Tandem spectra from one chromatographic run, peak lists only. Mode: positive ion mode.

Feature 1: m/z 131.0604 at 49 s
[55.024,20] [57.031,10] [58.045,45] [59.051,57] [60.059,39] [72.056,20] [73.005,100] [73.059,8] [78.008,19] [79.992,11] [80.025,16] [91.031,13] [102.916,13] [105.037,8] [106.040,47] [107.005,11] [117.037,12] [117.913,10]

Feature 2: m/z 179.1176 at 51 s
[108.051,64] [108.999,100] [109.049,46] [119.050,26] [120.049,9] [121.054,23] [123.049,20] [125.044,52] [136.052,17] [148.986,26] [150.035,22] [161.084,49] [162.076,33] [163.054,46] [164.080,90]

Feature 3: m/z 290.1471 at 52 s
[91.026,48] [123.074,29] [160.009,100] [179.083,90] [191.049,45] [217.987,78] [245.921,96] [273.063,49] [274.107,57] [275.034,34]

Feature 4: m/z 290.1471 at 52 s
[57.051,39] [85.003,69] [93.009,56] [95.001,32] [114.043,28] [166.066,42] [175.052,27] [175.076,92] [177.070,42] [179.089,53] [181.027,31] [181.125,77] [214.999,32] [232.891,42] [247.111,35] [248.020,48] [262.128,56] [264.105,100]

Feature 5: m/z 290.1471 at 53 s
[57.013,50] [57.052,70] [58.042,63] [83.025,28] [91.031,71] [99.016,39] [107.006,54] [109.051,36] [118.042,61] [125.070,40] [145.056,52] [161.060,23] [163.054,39] [186.077,35] [191.078,29] [202.059,43] [221.049,100] [237.081,22]

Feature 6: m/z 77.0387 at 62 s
[51.015,100] [51.749,1] [52.023,9] [53.031,54] [62.127,6] [63.988,15]

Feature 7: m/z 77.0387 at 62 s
[50.006,25] [51.015,100] [52.021,34] [53.031,12] [63.985,4] [74.007,4] [75.010,3]

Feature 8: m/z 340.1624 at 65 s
[122.057,75] [134.985,100] [152.040,22] [167.078,72] [181.110,30] [187.055,45] [194.120,33] [212.036,56] [233.016,80] [239.033,44] [242.095,43] [243.091,38] [249.084,46] [255.909,27] [280.068,24] [293.140,52] [324.161,50] [326.131,26]

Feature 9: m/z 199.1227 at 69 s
[55.021,100] [58.044,50] [91.033,81] [97.968,47] [109.055,88] [111.006,21] [133.036,80] [145.034,71] [156.967,27] [172.086,64] [173.049,57]

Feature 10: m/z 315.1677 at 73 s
[81.072,11] [83.012,6] [117.076,10] [142.030,9] [157.077,20] [162.094,84] [163.095,14] [182.018,5] [201.097,16] [215.179,11] [227.100,6] [233.168,24] [255.148,73] [256.144,14] [258.084,11] [280.162,6] [290.240,5] [315.171,100]

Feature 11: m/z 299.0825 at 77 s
[136.049,5] [235.047,100] [236.054,12] [237.053,7] [254.027,3] [267.077,2] [284.015,2] [297.135,1]

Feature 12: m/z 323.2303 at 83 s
[55.054,52] [118.063,65] [124.060,89] [133.057,74] [161.111,52] [166.033,60] [167.057,58] [189.074,58] [195.100,51] [197.073,82] [198.061,60] [211.083,100] [214.082,53] [221.061,50] [232.097,52] [233.078,62] [259.100,50] [297.121,52]

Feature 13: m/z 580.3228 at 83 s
[113.070,1] [152.107,2] [155.034,5] [323.227,4] [330.158,9] [341.203,3] [359.204,10] [384.213,2] [400.153,6] [406.130,3] [417.215,1] [432.219,1] [505.195,2] [514.113,5] [521.075,3] [537.180,5] [562.271,1] [580.321,100]

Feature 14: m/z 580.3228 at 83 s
[141.071,10] [181.025,10] [191.077,7] [324.123,8] [337.209,9] [370.098,11] [391.135,15] [397.240,12] [406.132,9] [408.204,13] [422.082,10] [425.049,10] [453.100,11] [515.122,7] [523.185,6] [536.241,14] [566.194,13] [580.323,100]

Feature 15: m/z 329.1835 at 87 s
[134.879,2] [153.106,2] [159.087,5] [181.089,2] [184.069,3] [186.044,5] [202.130,2] [232.165,1] [285.160,1] [287.158,2] [302.193,1] [311.162,3] [312.186,4] [313.134,2] [329.183,100]

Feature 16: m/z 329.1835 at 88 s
[92.054,57] [96.077,32] [103.056,88] [108.061,43] [123.062,63] [133.026,33] [134.042,100] [151.090,77] [160.098,30] [168.086,60] [172.043,55] [181.069,34] [181.088,72] [191.064,57] [223.085,61] [240.116,35] [283.123,48] [284.132,35]

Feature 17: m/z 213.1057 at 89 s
[56.037,11] [60.983,15] [67.002,13] [68.025,24] [70.040,27] [81.015,100] [83.021,11] [91.023,13] [92.025,17] [95.030,82] [96.051,12] [109.044,24] [110.046,16] [120.056,10] [121.046,9] [137.038,55] [138.039,9] [143.038,11]

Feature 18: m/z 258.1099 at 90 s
[55.052,47] [60.044,32] [83.010,34] [86.098,28] [111.051,38] [117.071,31] [120.082,27] [123.055,24] [165.106,27] [176.105,100] [177.053,28] [177.118,19] [185.070,26] [203.086,24] [217.096,56] [218.096,31] [231.046,20] [244.073,22]

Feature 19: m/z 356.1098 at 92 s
[137.057,3] [160.036,6] [161.058,5] [177.049,2] [189.056,2] [219.061,43] [220.065,6] [221.048,3] [229.088,1] [251.057,7] [252.063,3] [262.079,2] [268.055,21] [269.065,16] [270.074,3] [292.090,2] [338.122,1] [356.109,100]

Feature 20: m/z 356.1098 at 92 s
[109.033,5] [137.059,42] [138.052,8] [138.065,8] [159.027,5] [160.039,6] [165.138,7] [184.075,7] [219.062,100] [220.070,11] [251.053,31] [252.061,7] [268.056,54] [269.064,28] [270.068,6] [298.111,5] [327.165,6] [356.108,7]

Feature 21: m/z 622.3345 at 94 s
[56.044,4] [140.064,2] [194.113,4] [212.078,2] [288.128,1] [293.175,1] [341.188,1] [367.331,1] [413.194,1] [440.226,1] [475.141,2] [521.129,1] [521.908,1] [545.274,1] [546.276,3] [562.301,3] [563.272,1] [622.330,100]

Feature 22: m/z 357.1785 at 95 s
[55.051,4] [72.057,10] [72.079,100] [73.076,27] [91.053,9] [114.087,8] [117.069,29] [162.093,3] [209.081,6] [209.099,4] [216.143,4] [271.116,4] [311.155,7] [342.096,2]

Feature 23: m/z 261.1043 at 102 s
[92.060,7] [100.987,3] [135.052,3] [147.071,8] [150.058,4] [183.043,3] [187.113,3] [194.048,4] [199.109,2] [213.102,100] [213.958,2] [214.059,2] [214.107,15] [215.109,3] [217.136,2] [245.144,2] [246.036,2] [261.104,87]

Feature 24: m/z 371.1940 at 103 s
[105.031,3] [112.037,4] [128.106,2] [136.075,2] [163.093,4] [177.128,3] [216.140,3] [231.288,4] [289.190,7] [290.203,2] [299.064,2] [311.173,17] [312.177,5] [315.083,3] [320.687,4] [328.174,3] [353.172,3] [371.193,100]

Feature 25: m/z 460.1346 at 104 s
[89.059,1] [112.108,1] [170.019,1] [174.085,1] [215.111,1] [229.135,1] [286.043,4] [286.086,1] [287.042,1] [305.056,1] [324.115,1] [348.036,2] [385.094,1] [386.103,1] [442.117,1] [442.160,1] [443.118,1] [460.135,100]

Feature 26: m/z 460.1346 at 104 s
[164.069,3] [199.076,3] [207.121,3] [258.043,3] [264.057,5] [268.054,7] [286.041,6] [287.047,5] [318.118,3] [386.093,9] [398.133,4] [424.121,6] [425.114,3] [426.155,4] [442.132,20] [443.128,6] [445.131,4] [460.135,100]

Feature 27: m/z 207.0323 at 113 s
[122.073,2] [127.073,5] [133.008,2] [162.089,2] [165.063,2] [167.168,1] [189.159,2] [190.998,15] [191.128,1] [192.000,1] [192.997,1] [207.029,100]

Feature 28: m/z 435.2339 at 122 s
[71.099,33] [95.064,74] [98.112,75] [131.077,36] [144.089,52] [161.095,96] [162.101,85] [166.172,61] [169.093,60] [186.111,70] [189.157,77] [205.174,42] [235.134,100] [253.149,78] [328.154,67] [361.178,80] [391.017,70] [391.260,34]

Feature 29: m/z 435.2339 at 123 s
[98.096,4] [106.068,5] [131.059,10] [135.050,4] [287.736,2] [309.094,8] [370.300,2] [379.209,2] [381.183,4] [406.148,3] [418.320,3] [435.235,100]

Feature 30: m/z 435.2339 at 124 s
[59.062,10] [140.068,5] [149.057,6] [151.062,6] [172.044,5] [262.121,7] [282.159,4] [297.109,4] [311.108,6] [312.097,4] [317.167,4] [345.127,8] [369.210,6] [378.270,4] [395.225,5] [417.203,6] [420.160,4] [435.236,100]

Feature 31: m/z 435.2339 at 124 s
[59.062,100] [60.081,41] [91.056,38] [95.089,42] [140.071,35] [161.090,25] [162.057,50] [206.121,34] [223.083,64] [260.125,13] [283.152,38] [298.170,15] [312.154,60] [317.175,20] [323.127,20] [356.243,14] [403.054,44] [435.238,63]

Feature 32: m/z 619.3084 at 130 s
[155.065,1] [365.125,1] [407.049,1] [408.159,1] [499.355,1] [564.527,1] [565.199,1] [586.324,1] [619.309,100]

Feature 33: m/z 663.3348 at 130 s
[154.078,2] [348.068,1] [371.332,3] [385.181,1] [438.107,1] [446.951,1] [458.245,1] [459.184,1] [495.265,1] [526.202,1] [528.203,2] [533.253,2] [541.199,3] [595.368,2] [608.478,1] [637.156,1] [648.324,1] [663.334,100]

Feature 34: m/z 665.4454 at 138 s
[371.160,2] [665.445,100]

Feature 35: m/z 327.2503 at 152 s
[104.572,58] [132.124,100]

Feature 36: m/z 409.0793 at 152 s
[238.177,64] [256.189,62] [341.217,67] [406.967,100]

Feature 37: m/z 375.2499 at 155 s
[83.047,9] [87.046,2] [111.118,6] [149.092,2] [149.135,5] [158.069,2] [175.107,2] [206.157,5] [220.060,2] [235.010,3] [235.829,2] [249.116,2] [293.189,2] [320.165,2] [341.259,4] [360.291,3] [363.199,4] [375.248,100]

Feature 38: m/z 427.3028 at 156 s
[92.056,29] [182.080,26] [189.133,63] [198.051,88] [199.094,44] [208.107,63] [218.092,69] [227.207,100] [284.108,43]

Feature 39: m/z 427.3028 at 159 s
[96.070,1] [158.959,4] [271.143,1] [411.182,2] [411.308,2] [415.042,1] [427.299,100]

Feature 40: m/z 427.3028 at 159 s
[57.034,1] [155.054,1] [250.171,1] [256.098,4] [291.155,3] [309.284,1] [326.979,1] [329.194,1] [367.189,3] [367.203,3] [368.197,2] [369.284,3] [427.301,100]

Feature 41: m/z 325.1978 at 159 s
[89.058,100] [138.999,75] [185.082,55] [185.201,13] [212.949,11] [268.029,42] [269.107,75] [325.196,67]

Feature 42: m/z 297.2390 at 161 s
[85.100,3] [145.068,5] [184.886,1] [207.206,2] [231.967,9] [256.130,3] [297.240,100]

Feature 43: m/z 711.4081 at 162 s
[161.924,1] [214.055,1] [219.180,1] [289.173,1] [333.158,2] [669.162,1] [705.843,4] [707.183,1] [707.698,1] [711.407,100]

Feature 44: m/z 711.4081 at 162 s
[120.966,1] [142.938,3] [333.159,2] [387.226,1] [401.211,1] [441.312,1] [453.264,1] [485.188,1] [509.169,1] [573.883,1] [591.495,2] [609.003,1] [611.305,1] [645.343,1] [655.337,1] [656.346,2] [706.880,1] [711.407,100]

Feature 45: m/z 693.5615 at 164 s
[137.129,1] [238.172,1] [269.267,1] [357.232,1] [418.223,1] [500.276,1] [536.692,1] [549.399,1] [552.500,6] [553.507,2] [554.527,1] [558.252,1] [612.318,1] [641.323,2] [676.344,1] [693.562,100]

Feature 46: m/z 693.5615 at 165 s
[238.167,1] [349.324,1] [436.294,1] [552.508,5] [554.201,1] [659.406,1] [693.565,100]

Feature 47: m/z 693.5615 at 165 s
[127.154,1] [130.065,1] [137.107,1] [137.125,1] [160.032,1] [511.032,1] [529.318,1] [551.925,1] [552.501,8] [553.502,3] [594.368,1] [689.304,1] [693.565,100]

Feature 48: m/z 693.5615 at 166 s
[83.087,2] [237.108,1] [270.266,1] [333.277,1] [423.162,1] [462.327,1] [551.495,2] [552.503,9] [553.402,2] [553.513,2] [553.678,1] [554.512,1] [569.692,1] [577.348,2] [582.690,1] [639.336,3] [689.203,1] [693.566,100]

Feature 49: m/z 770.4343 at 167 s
[236.067,19] [467.789,6] [485.167,29] [625.396,15] [649.405,5] [709.327,7] [768.387,4] [770.430,100]

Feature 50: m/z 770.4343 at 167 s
[184.076,17] [190.967,15] [194.997,23] [236.067,43] [356.112,27] [378.398,14] [387.268,29] [448.298,13] [459.295,32] [466.205,32] [502.359,20] [552.499,27] [601.196,24] [626.230,19] [668.921,19] [705.345,25] [732.425,34] [770.432,100]

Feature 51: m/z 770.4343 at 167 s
[57.072,29] [59.046,62] [95.085,25] [109.099,40] [119.075,18] [121.031,43] [151.041,33] [184.075,100] [194.994,28] [205.203,17] [231.954,31] [236.058,26] [301.226,29] [384.199,33] [407.259,19] [484.143,16] [519.138,18] [770.444,62]

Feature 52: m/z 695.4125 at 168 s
[219.173,1] [367.707,1] [467.215,1] [695.414,100]

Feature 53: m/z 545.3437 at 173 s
[388.307,2] [517.338,2] [545.345,100]

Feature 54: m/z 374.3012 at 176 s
[90.975,2] [121.064,2] [374.302,100]

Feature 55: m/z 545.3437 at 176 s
[214.131,1] [371.255,1] [431.309,2] [458.229,4] [490.379,3] [503.335,1] [542.637,2] [543.104,2] [545.343,100]

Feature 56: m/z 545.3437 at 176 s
[95.082,12] [104.996,6] [191.073,4] [306.113,6] [336.228,12] [341.204,14] [390.246,6] [391.247,4] [458.215,7] [468.787,16] [478.281,5] [478.307,11] [488.268,5] [491.230,4] [518.370,13] [542.042,3] [543.257,4] [545.346,100]

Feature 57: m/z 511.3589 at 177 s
[257.219,1] [511.362,100]

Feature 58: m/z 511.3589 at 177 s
[337.846,2] [417.283,1] [446.259,1] [480.333,1] [511.361,100]

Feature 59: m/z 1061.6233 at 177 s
[753.486,1] [1061.633,100]

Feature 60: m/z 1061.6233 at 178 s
[184.886,1] [409.179,1] [457.210,1] [647.280,1] [709.442,1] [915.600,1] [994.488,1] [1061.632,100]

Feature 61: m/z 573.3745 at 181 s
[71.086,6] [103.071,9] [119.008,5] [215.070,6] [233.076,5] [247.120,15] [263.122,4] [289.108,5] [300.261,10] [341.122,5] [341.306,6] [375.115,5] [404.258,3] [417.343,6] [453.308,20] [454.309,5] [510.226,10] [573.376,100]

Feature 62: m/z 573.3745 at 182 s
[59.068,1] [418.266,1] [440.930,1] [472.243,3] [493.340,1] [499.334,1] [542.339,1] [557.371,1] [573.375,100]

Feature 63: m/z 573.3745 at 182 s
[195.136,1] [214.046,1] [226.950,1] [238.116,1] [265.952,1] [334.176,1] [355.180,2] [404.246,2] [418.268,1] [439.145,1] [453.314,1] [469.305,1] [573.374,100]

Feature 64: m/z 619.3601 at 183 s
[281.046,6] [445.310,4] [502.363,3] [619.363,100]

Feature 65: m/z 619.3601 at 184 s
[99.083,7] [105.077,2] [167.103,2] [290.069,7] [337.223,2] [391.209,2] [392.206,4] [409.209,1] [615.730,1] [619.362,100]

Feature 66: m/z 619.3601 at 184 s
[59.047,6] [69.032,5] [90.064,22] [109.100,13] [138.024,4] [161.106,8] [281.034,5] [290.068,5] [297.291,10] [342.293,6] [381.168,7] [416.269,6] [499.327,8] [504.290,5] [515.338,5] [559.409,5] [573.345,6] [619.353,100]

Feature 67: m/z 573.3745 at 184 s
[87.047,3] [169.085,2] [246.127,3] [252.873,10] [275.147,6] [329.169,2] [374.320,2] [413.005,4] [439.324,5] [453.327,2] [474.349,4] [486.300,6] [489.219,1] [497.357,2] [510.347,2] [573.372,100]

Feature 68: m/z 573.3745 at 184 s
[57.067,21] [68.994,30] [73.047,49] [85.100,29] [190.086,48] [240.082,100] [264.127,46] [273.132,33] [275.147,56] [276.084,36] [279.113,49] [291.191,54] [297.112,26] [335.307,26] [362.221,21] [429.308,48] [502.247,63] [573.373,72]

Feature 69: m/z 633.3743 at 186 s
[113.062,3] [225.068,3] [332.196,4] [343.240,3] [465.211,3] [567.278,1] [599.470,1] [630.595,2] [633.375,100]

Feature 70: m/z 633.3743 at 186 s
[242.287,3] [279.150,1] [381.373,2] [451.264,1] [599.437,1] [616.475,1] [633.378,100]

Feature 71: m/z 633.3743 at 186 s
[69.034,24] [73.063,10] [219.175,11] [249.112,9] [282.238,10] [319.199,8] [325.131,11] [378.208,14] [396.037,6] [412.316,6] [417.113,5] [452.270,7] [498.346,7] [564.507,5] [579.283,6] [595.437,7] [608.137,7] [633.381,100]

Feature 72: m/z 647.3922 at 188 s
[647.394,100]

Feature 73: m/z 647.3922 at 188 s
[55.060,2] [86.032,1] [105.068,1] [107.006,1] [111.038,1] [121.061,1] [375.149,1] [392.148,1] [409.166,1] [465.252,1] [527.344,1] [645.476,1] [647.394,100]

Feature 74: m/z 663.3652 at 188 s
[514.245,1] [551.311,1] [607.377,1] [631.017,1] [663.366,100]

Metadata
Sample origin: Antarctic bacteria
Instrument: Agilent QTOF
Dataset: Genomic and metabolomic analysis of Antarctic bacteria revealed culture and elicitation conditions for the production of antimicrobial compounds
